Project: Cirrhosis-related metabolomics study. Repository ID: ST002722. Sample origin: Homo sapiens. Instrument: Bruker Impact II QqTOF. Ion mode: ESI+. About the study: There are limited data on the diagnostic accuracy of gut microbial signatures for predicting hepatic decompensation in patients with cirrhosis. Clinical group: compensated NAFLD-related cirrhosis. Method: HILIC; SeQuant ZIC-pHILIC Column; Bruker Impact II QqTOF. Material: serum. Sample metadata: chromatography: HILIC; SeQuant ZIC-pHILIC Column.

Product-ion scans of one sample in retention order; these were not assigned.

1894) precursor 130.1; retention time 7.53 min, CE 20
84.0   100 / 130.1   10 / 85.1   5

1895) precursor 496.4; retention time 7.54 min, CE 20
496.3   100 / 184.1   99 / 104.1   74 / 478.3   7 / 185.1   5 /
105.1   4 / 86.1   4 / 258.1   2 / 479.3   2 / 313.3   2 /
494.3   2 / 125.0   1

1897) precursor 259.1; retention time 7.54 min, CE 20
130.1   100 / 84.0   35 / 131.1   5 / 85.1   1

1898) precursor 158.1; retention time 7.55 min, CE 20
158.1   100

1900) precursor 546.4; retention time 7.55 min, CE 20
546.4   100 / 184.1   80 / 544.3   78 / 104.1   75 / 487.3   11

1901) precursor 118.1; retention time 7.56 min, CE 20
118.1   100 / 72.1   41

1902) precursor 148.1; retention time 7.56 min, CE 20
84.0   100 / 130.1   72

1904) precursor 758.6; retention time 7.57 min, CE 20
184.1   100 / 758.6   98

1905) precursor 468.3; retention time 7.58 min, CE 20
468.3   100 / 104.1   65 / 184.1   59 / 86.1   12

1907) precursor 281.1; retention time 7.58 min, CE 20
152.0   100 / 73.0   11 / 153.0   11

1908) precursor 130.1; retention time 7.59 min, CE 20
84.0   100 / 130.1   9 / 85.1   6

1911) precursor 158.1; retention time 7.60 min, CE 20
158.1   100 / 98.1   11 / 112.1   7

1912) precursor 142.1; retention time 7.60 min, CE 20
96.1   100

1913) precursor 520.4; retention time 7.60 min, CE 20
184.1   100 / 104.1   91 / 520.3   36 / 506.4   6 / 518.3   5 /
504.4   4 / 86.1   3 / 258.1   3 / 185.1   3 / 105.1   3 /
502.3   2 / 459.3   2 / 341.3   1 / 339.3   1 / 125.0   1

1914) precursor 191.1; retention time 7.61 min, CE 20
130.1   100 / 84.0   95 / 88.0   16 / 131.1   7 / 85.1   6

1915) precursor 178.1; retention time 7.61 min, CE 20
178.1   100

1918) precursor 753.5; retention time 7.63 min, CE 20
496.3   100 / 184.1   29 / 497.4   22

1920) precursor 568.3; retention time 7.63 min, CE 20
568.3   100 / 104.1   82 / 184.1   82 / 419.3   71 / 155.0   67 /
421.3   59 / 339.3   55 / 341.3   38

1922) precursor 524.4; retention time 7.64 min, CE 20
524.4   100 / 184.1   73 / 104.1   64 / 522.4   27 / 506.4   6 /
185.1   4 / 105.1   4 / 86.1   3 / 258.1   2 / 507.4   1 /
504.4   1 / 125.0   1 / 341.3   1

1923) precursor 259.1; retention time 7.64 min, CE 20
130.1   100 / 84.0   40 / 131.1   5 / 85.1   2

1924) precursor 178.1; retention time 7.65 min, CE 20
178.1   100 / 132.1   12

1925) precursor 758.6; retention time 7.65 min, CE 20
758.6   100 / 184.1   91

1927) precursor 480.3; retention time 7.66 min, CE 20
104.1   100 / 480.4   28 / 184.1   22 / 86.1   8 / 125.0   4 /
105.1   4

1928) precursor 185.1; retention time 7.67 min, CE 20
84.0   100 / 130.1   85

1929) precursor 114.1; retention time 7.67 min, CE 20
114.1   100 / 70.1   72

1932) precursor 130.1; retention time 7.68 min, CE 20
84.0   100 / 130.1   10 / 85.1   5

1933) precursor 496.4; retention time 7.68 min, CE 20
496.3   100 / 184.1   95 / 104.1   74 / 478.3   6 / 185.1   5 /
105.1   4 / 86.1   3 / 258.1   2 / 313.3   2 / 479.3   2 /
125.0   1 / 494.3   1

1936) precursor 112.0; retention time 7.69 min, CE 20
112.0   100 / 95.0   92

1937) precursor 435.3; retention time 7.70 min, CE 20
337.3   100 / 155.0   98

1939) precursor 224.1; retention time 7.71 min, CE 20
123.0   100

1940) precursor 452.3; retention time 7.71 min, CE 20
337.3   100 / 155.0   73 / 417.2   64 / 339.3   49 / 263.2   47 /
419.3   39 / 338.3   30 / 173.0   30 / 99.0   24 / 95.1   18 /
418.3   17 / 265.3   15 / 81.1   12

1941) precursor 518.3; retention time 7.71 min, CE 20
104.1   100 / 184.1   94 / 518.3   14 / 459.3   6 / 504.4   5 /
86.1   5 / 502.3   4 / 185.1   4 / 258.1   3

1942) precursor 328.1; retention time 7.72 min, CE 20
103.0   100 / 166.1   47 / 91.1   46

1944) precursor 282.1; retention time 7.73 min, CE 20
152.0   100 / 73.0   16 / 282.1   16 / 153.0   7

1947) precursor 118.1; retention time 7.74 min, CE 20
118.1   100 / 72.1   21

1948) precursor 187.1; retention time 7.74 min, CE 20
84.0   100 / 130.1   84

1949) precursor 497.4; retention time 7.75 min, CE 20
184.1   100 / 104.1   76 / 497.4   32 / 478.3   6 / 185.1   5 /
105.1   5 / 86.1   3 / 313.3   2 / 258.1   2 / 479.3   2 /
125.0   2

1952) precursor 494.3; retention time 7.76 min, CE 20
184.1   100 / 104.1   78 / 478.3   7 / 185.1   4 / 86.1   4 /
105.1   4 / 258.1   2 / 313.3   2 / 479.3   2 / 494.3   2 /
125.0   1

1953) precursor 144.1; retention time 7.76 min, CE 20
84.0   100 / 130.1   57 / 98.1   7 / 144.1   7

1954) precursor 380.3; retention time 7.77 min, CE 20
264.3   100
